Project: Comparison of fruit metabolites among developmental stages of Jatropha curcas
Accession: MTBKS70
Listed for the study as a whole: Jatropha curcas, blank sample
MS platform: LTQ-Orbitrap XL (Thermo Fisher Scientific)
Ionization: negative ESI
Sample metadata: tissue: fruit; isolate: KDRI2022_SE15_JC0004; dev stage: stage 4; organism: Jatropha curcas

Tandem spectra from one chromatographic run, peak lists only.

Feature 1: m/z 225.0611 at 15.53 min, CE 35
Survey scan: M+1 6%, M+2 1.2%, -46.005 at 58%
179.0083,100 207.1215,3

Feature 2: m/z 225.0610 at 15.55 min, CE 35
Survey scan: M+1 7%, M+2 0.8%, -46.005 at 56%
178.9579,100 207.0719,2

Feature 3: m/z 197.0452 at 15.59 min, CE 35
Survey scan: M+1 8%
153.0686,100

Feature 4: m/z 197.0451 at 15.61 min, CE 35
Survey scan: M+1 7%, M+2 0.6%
153.1105,100

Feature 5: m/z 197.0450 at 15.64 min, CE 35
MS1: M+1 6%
153.0746,100

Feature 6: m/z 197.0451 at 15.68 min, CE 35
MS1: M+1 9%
153.0331,100

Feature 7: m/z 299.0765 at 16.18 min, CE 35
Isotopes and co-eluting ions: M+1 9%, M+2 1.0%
113.1308,4 137.0325,100 151.0441,6 178.9970,72 209.1641,21 239.1135,71

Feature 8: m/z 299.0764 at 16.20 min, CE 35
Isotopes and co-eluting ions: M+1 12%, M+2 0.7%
92.9832,5 113.0644,4 137.0076,100 151.0859,5 179.0310,74 209.0574,22 239.0228,76

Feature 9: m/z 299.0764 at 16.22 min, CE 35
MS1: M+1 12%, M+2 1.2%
113.0621,4 136.9991,100 151.0961,6 179.0589,71 209.1199,19 239.0477,73

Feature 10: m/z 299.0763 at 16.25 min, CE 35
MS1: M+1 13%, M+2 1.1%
113.0578,4 137.0380,100 151.0536,5 179.0994,73 209.1155,19 239.0926,76

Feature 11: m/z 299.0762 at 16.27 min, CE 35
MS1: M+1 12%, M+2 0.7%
93.1302,4 113.0849,4 137.0291,100 151.0682,5 179.0547,69 209.1268,20 239.0312,71

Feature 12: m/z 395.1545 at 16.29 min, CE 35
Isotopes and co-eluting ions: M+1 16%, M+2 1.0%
125.0432,44 143.1055,12 233.1491,19 251.1565,32 293.0533,100 332.2675,4 332.9728,24 350.9433,20

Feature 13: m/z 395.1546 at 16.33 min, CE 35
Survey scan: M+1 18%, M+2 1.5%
125.1030,38 142.9318,12 233.1184,14 251.1064,23 292.9700,100 332.8435,21 351.0425,16

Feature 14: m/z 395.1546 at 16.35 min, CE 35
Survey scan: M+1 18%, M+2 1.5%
125.1045,44 126.1146,16 142.8856,25 144.1102,6 233.1943,10 234.1719,8 251.0908,17 252.1511,12 293.0323,100 293.9885,70 332.9975,9 334.0013,25 350.9859,8 352.0658,17

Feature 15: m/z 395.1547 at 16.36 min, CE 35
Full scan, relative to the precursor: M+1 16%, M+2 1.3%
125.0494,43 142.9521,13 233.2532,13 251.1286,23 292.8986,100 332.2953,3 333.0188,19 350.9782,18

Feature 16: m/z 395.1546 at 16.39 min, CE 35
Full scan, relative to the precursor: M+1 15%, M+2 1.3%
125.1598,39 142.8144,10 233.2366,14 251.2090,22 292.9468,100 332.2997,3 332.9855,16 350.9409,13

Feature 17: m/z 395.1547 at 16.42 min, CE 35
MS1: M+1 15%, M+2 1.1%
125.0019,37 142.9719,16 160.1739,5 197.1483,2 233.1187,14 251.1077,20 292.9097,100 322.2189,3 332.2639,2 332.9486,20 350.9821,13 359.1453,4 376.2788,6

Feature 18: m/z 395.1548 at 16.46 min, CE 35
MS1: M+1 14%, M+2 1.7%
125.0312,36 142.8632,12 160.1627,13 197.1645,9 233.1814,15 251.1842,24 292.9158,100 322.1908,9 323.1979,3 331.0110,5 332.3052,6 332.9825,15 349.2972,2 351.0176,19 359.1589,10 376.1783,12 377.2487,3

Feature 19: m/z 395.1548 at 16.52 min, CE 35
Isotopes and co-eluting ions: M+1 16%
125.0448,39 142.8736,16 233.2454,8 251.0723,27 293.1401,100 331.0652,3 332.8490,26 350.9950,23 376.9141,6

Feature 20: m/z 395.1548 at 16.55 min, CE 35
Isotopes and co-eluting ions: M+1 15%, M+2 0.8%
125.1377,37 233.1646,12 251.1127,24 292.9518,100 332.8638,22 349.0854,2 351.0120,15

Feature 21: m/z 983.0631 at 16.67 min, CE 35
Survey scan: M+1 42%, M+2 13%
902.8290,2 910.9869,3 920.9155,6 938.7775,3 964.7568,100

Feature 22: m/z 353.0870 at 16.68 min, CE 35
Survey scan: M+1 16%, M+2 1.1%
135.0826,9 173.1559,3 179.0884,44 191.0607,100

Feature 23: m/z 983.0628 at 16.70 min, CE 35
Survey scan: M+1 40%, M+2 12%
910.9371,4 920.8362,6 938.8405,4 964.7114,100

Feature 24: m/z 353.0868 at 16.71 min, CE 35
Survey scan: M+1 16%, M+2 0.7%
135.0791,9 173.1944,2 179.0760,43 191.0406,100

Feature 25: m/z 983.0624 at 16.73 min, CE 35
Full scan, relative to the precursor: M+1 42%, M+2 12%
910.8574,3 920.7689,5 938.9231,2 964.7278,100

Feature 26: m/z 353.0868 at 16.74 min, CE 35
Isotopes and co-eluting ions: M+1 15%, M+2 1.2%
135.0422,9 173.1781,2 179.0230,45 191.0319,100

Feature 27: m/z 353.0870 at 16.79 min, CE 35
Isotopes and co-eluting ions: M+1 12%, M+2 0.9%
135.1408,8 173.1672,2 179.0393,42 191.0470,100

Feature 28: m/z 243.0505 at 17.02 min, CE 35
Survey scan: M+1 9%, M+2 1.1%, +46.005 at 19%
86.9797,100 93.0789,8 111.0897,11 120.9866,5 137.0163,97 155.0727,39 199.0396,11 225.0934,19

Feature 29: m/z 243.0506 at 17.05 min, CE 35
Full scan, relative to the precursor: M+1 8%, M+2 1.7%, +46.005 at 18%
87.0772,92 93.1130,9 111.0772,11 121.0809,4 137.1034,100 155.0508,32 199.0971,11 225.1111,19

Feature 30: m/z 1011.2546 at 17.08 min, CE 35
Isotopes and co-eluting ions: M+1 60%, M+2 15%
404.9799,7 422.9671,7 435.1903,10 449.1403,14 553.1339,19 557.1509,7 571.1017,26 575.1274,20 596.9958,31 688.9005,8 723.1049,75 732.9894,18 765.0425,9 822.9520,8 841.0835,100 859.0525,25 884.9907,78 993.0012,29

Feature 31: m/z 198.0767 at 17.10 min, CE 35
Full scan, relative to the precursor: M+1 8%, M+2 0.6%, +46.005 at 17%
122.1629,4 125.9531,34 136.1215,53 150.1791,8 152.0688,52 154.1246,100 170.0306,12 180.1515,22

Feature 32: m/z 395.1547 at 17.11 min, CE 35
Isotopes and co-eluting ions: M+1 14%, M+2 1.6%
125.1275,26 142.9112,8 233.0740,17 251.0787,30 292.9370,100 332.4098,4 333.0259,20 351.0567,17

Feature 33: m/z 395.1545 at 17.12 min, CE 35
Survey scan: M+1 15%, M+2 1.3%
125.0918,28 142.8716,10 233.0926,16 251.1208,30 292.9405,100 332.8891,24 350.9297,17

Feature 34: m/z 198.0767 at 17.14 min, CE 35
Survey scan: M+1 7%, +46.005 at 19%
126.1054,24 136.0871,29 138.1141,3 151.0844,3 152.1441,45 154.0667,100 154.8524,3 169.9871,15

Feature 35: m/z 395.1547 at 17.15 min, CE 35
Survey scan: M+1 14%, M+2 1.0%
125.0810,28 142.8604,8 233.0785,17 251.1508,37 292.9951,100 332.8133,25 350.9107,18

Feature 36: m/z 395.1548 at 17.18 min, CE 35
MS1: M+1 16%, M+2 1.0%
125.1165,34 143.0579,9 233.1582,21 251.1832,34 293.0635,100 332.8730,25 350.9251,15

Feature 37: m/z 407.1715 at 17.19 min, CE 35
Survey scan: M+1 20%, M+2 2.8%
203.0591,100

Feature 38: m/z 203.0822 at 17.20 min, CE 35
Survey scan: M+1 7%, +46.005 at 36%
115.9956,42 142.0829,20 159.1670,100 186.0772,9

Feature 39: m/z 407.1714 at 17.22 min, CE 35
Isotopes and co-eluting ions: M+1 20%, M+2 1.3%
203.0845,100

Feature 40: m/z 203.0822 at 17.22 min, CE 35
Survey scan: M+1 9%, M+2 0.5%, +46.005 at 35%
74.0816,2 116.0676,41 142.1708,17 159.0802,100 186.0909,10

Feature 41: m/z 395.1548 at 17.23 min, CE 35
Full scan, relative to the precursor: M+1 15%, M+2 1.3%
125.0648,27 143.0490,5 233.1005,15 251.1704,35 293.0175,100 330.9352,3 332.8503,25 351.0236,17

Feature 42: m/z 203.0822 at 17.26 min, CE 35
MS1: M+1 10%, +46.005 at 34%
116.1283,45 142.0362,18 159.0729,100 186.1276,10

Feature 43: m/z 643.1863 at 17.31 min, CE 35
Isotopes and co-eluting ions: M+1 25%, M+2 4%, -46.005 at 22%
434.0336,3 463.0802,6 465.3156,2 493.1957,3 494.1505,5 522.5131,3 561.3235,2 596.9239,100 599.2250,3 603.0620,4 612.9472,2 633.8637,3

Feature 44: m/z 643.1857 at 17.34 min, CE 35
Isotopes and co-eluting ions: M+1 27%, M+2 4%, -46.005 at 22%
261.0324,4 297.0000,6 358.8079,9 395.1111,4 415.1594,5 433.2075,12 493.8182,11 501.4007,5 525.2265,5 538.9955,9 541.0446,11 553.3502,5 597.0494,100 607.2191,6 611.0279,7 615.8519,5 621.3828,5 634.0584,5

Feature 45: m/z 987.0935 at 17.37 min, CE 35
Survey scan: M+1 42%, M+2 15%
336.9867,100 443.0720,2 445.0419,6 460.9695,6 569.1053,2 612.9928,21 630.8928,40 967.5286,17 968.4451,46

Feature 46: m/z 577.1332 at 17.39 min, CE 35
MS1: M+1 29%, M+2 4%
245.1999,3 287.0795,7 289.1016,20 299.1605,5 407.1138,43 424.9962,100 451.1329,26 559.0192,11

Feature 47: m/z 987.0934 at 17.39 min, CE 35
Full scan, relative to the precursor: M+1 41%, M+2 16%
337.0061,100 443.2060,2 445.1038,5 461.1487,9 612.8334,18 630.2141,3 630.8555,39 648.8014,5 967.7008,12 968.5388,41

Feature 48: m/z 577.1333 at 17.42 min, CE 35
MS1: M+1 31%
245.1820,4 287.1924,8 289.0914,22 299.1635,6 407.1254,51 425.0157,100 451.0852,29 559.0504,11

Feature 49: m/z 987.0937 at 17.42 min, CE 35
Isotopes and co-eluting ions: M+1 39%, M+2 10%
337.0726,100 442.9788,2 444.9777,7 461.1383,3 612.9575,17 630.8242,40 967.4695,6 968.3672,44

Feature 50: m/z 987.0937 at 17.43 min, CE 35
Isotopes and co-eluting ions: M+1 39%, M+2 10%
337.0098,72 338.0947,47 389.8090,4 406.1029,2 445.0407,9 446.0728,6 464.1526,3 486.7651,2 612.9068,3 613.9362,13 631.7404,33 739.0750,3 965.4073,2 968.7090,44 969.4504,100

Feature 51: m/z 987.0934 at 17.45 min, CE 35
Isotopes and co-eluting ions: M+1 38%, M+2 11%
337.0303,100 445.0190,4 461.0986,5 612.8406,21 630.3137,3 630.9420,35 967.7339,8 968.3700,44

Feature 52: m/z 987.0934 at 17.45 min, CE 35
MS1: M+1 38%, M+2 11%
294.2102,3 337.0229,100 338.0035,38 443.2659,5 445.1579,5 446.2444,3 460.7128,3 612.8795,6 613.8112,20 630.8344,25 631.7405,37 737.0487,3 738.2739,3 880.6539,4 897.9720,4 968.2500,9 969.0348,99 969.7321,45

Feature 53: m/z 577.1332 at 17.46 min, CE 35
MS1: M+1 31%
245.1364,3 287.2048,7 288.0902,6 289.0789,19 290.1446,18 298.9930,6 300.1660,7 407.1189,22 408.1071,49 425.0871,45 426.1136,100 450.4420,3 451.2624,14 452.1815,42 534.0889,2 560.1718,22

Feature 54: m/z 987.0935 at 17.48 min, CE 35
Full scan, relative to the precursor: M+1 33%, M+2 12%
336.9827,100 445.0727,6 461.0516,3 569.0476,3 612.9544,14 630.3256,6 630.9478,36 648.7352,4 967.6166,12 968.3655,53 969.1572,2

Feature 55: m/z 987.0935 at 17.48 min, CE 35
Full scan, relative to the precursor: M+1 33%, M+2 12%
336.9865,52 337.9642,23 378.9826,3 445.0132,2 461.0811,4 464.1041,2 569.9182,2 612.7303,2 613.5939,5 614.3082,5 630.9041,13 631.7812,31 968.3870,9 969.3246,100

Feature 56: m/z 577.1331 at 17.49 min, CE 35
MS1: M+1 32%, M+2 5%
245.1231,2 246.2015,2 287.0378,7 288.0259,5 289.0688,21 290.1374,18 299.0676,5 300.0713,6 407.2483,27 408.1069,48 425.0384,39 426.1199,100 450.4621,3 451.2632,13 452.1487,41 534.1227,3 560.0724,19

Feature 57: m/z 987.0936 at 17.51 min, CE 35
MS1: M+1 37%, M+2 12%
337.0715,100 445.0415,7 460.8440,3 463.1266,2 612.9196,14 630.7744,27 648.5549,2 888.9004,3 906.8555,3 950.8691,7 967.3269,6 968.3629,53

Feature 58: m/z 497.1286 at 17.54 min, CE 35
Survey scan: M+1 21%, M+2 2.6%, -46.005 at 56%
152.9237,5 193.9381,2 325.0532,3 326.0610,4 343.0162,18 344.1144,9 345.0962,8 348.8681,4 425.3366,2 450.8251,100 453.2963,5 479.1602,12 487.8631,5

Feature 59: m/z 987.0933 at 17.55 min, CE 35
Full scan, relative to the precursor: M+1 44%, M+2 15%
336.9693,100 445.1005,7 612.9636,11 630.8198,32 648.6547,4 735.9146,3 736.9255,3 754.9012,5 871.2388,3 880.8151,3 888.9692,5 906.7659,16 924.8766,7 932.8557,8 950.8275,17 967.0759,6 967.7056,10 968.6218,86

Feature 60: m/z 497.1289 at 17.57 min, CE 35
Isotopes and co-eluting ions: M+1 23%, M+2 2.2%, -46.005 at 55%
171.0109,3 316.7342,3 325.0050,3 326.1985,4 327.0523,5 334.9041,2 343.0085,13 344.1890,13 345.0211,11 362.1378,2 420.1977,2 434.1362,4 450.8134,100 479.1557,7

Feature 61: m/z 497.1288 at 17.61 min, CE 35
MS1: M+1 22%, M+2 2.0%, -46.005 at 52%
299.0403,10 326.1386,4 335.0881,7 341.0078,6 343.0930,29 344.2277,14 345.1786,11 349.0935,6 360.7301,4 407.2837,6 432.9015,8 450.9286,100 453.2347,5 456.8051,14 475.1620,9 476.9498,5 478.9048,13 488.0922,5

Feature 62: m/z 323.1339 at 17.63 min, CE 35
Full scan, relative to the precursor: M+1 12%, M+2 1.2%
95.0444,3 97.0233,3 100.9636,68 113.1248,81 115.0268,2 119.0209,100 124.9185,10 131.0357,29 143.0790,59 149.0832,12 161.0901,53 179.0052,35 244.2309,7 245.1945,7 276.9829,2 279.1255,3 288.2073,5

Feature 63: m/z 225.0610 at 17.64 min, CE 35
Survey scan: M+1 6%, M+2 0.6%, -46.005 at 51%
179.0495,100 207.1179,4

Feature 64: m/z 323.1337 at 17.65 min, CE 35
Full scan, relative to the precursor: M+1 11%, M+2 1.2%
97.1348,3 101.0347,70 113.0201,91 115.0915,3 119.0163,100 125.0913,8 131.0556,30 143.0323,60 149.0551,12 161.0616,57 179.0381,31 244.2008,10 245.2475,7 288.1281,5

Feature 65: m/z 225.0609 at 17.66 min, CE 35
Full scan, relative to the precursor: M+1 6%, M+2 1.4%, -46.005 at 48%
178.9989,100 207.1762,3

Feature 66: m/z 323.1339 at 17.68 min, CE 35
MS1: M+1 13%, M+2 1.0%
94.9872,3 101.0794,68 113.0700,94 115.1208,2 118.9646,100 125.1277,6 131.0142,36 143.0835,62 148.9841,13 161.1019,55 178.9906,36 244.2980,7 245.1279,4 288.1439,4 289.2010,4

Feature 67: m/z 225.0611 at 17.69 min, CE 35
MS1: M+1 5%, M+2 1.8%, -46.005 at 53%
178.9377,100 207.0738,4

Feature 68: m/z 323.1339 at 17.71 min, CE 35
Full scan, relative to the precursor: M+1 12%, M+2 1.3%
101.0707,71 113.0824,92 115.1186,3 116.9180,2 118.9718,100 125.0263,7 131.0197,23 143.1152,66 149.0606,12 161.0369,56 179.0510,36 245.2655,5 277.1114,2 288.1651,6 289.1234,5

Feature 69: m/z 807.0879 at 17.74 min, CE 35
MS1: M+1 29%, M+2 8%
301.1633,8 463.0599,16 475.0955,22 493.1529,10 518.9763,8 522.9883,20 612.8735,10 630.9634,21 632.8469,35 645.0167,21 660.8586,12 670.9345,27 678.9290,8 688.9136,100 706.8174,9 746.9092,20 778.8401,9 788.8626,10

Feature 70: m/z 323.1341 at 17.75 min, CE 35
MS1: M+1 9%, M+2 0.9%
101.0671,71 113.0300,86 115.0032,2 119.0308,100 125.0029,6 131.0524,28 143.0956,44 149.0987,6 161.0318,48 179.0728,28 244.1607,5 245.0921,17 247.9662,3 278.9721,3 288.2119,4 289.1958,11 301.1682,3

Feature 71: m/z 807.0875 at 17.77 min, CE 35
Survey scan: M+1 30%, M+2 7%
301.0850,9 463.0129,15 475.0498,24 493.0787,11 518.9083,7 523.0518,20 612.9855,8 630.8332,21 632.8757,34 645.0512,18 660.9096,12 670.9416,24 679.0013,7 688.8828,100 707.0223,8 746.7834,22 778.8438,9 788.8499,11

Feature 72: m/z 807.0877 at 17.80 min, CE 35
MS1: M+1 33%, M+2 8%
301.1375,6 463.0634,15 475.0458,21 493.1275,8 518.9194,6 522.9732,18 612.9747,7 630.8455,21 632.8322,30 644.9065,18 660.8548,10 670.9600,20 678.9565,6 688.9545,100 706.8409,12 746.6855,22 778.9831,8 788.9258,9

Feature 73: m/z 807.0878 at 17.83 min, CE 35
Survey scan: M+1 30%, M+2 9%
301.0668,8 463.0319,16 475.0609,25 493.0601,9 518.9680,7 523.0631,21 593.0105,7 612.8812,9 630.9746,20 632.8671,32 644.9796,18 660.8770,11 670.9444,24 688.8500,100 706.9849,9 746.6980,23 778.9933,10 789.0511,7

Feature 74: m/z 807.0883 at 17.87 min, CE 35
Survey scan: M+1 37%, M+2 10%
301.1003,9 462.9793,15 475.0561,23 493.0870,9 518.8942,7 522.9551,19 593.1284,7 612.9163,9 630.8002,22 632.9970,30 644.8864,20 660.8495,13 670.9265,24 688.9177,100 706.7766,11 746.8074,21 778.7592,9 788.7435,11
